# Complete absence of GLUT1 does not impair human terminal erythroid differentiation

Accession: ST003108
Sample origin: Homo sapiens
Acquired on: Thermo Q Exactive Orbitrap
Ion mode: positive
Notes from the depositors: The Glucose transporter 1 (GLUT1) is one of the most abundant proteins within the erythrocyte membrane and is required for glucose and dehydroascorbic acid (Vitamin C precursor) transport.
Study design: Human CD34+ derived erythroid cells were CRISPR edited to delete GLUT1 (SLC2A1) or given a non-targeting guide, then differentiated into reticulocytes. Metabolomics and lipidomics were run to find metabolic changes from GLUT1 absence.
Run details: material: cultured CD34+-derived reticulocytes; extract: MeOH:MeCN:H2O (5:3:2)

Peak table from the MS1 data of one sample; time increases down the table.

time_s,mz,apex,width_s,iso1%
29,87.5064,1.3e4,2,-
29,289.2010,7.1e3,4,-
30,110.5222,1.1e4,29,-
30,295.1181,3.8e4,3,-
30,297.1153,2.7e4,1,-
30,91.0579,1.2e4,23,-
30,81.0455,1.0e4,26,-
30,127.0503,9.4e3,5,-
30,183.9886,7.7e3,4,-
31,329.0954,2.9e4,2,-
31,293.1187,6.8e4,4,-
31,195.1016,2.1e4,7,-
32,88.5098,3.8e4,3,-
32,90.0090,3.4e4,2,-
32,80.0887,1.0e5,3,-
32,303.1476,6.7e4,2,-
32,68.9944,4.8e4,4,-
32,256.1342,3.8e4,2,-
32,287.1752,2.9e4,2,-
32,77.0019,2.4e4,3,-
32,186.1964,2.3e5,3,13
32,75.0925,1.3e5,2,-
32,101.1079,3.2e4,3,-
32,382.0689,3.0e4,1,-
32,300.2757,2.8e4,2,-
33,65.0739,1.7e5,3,-
33,68.0504,2.4e4,3,-
33,71.5303,2.6e5,1,-
33,205.4379,9.9e4,3,40
33,261.1688,6.9e4,2,-
33,199.6110,5.0e4,2,-
33,187.6233,4.5e4,2,-
33,308.1336,3.8e4,2,-
33,165.1310,3.4e4,2,-
33,138.1258,3.4e4,1,-
33,223.1244,3.1e4,2,-
33,169.1699,2.7e4,3,-
33,158.0811,2.3e4,3,-
33,243.6496,2.1e5,2,20
33,307.6529,2.0e5,3,-
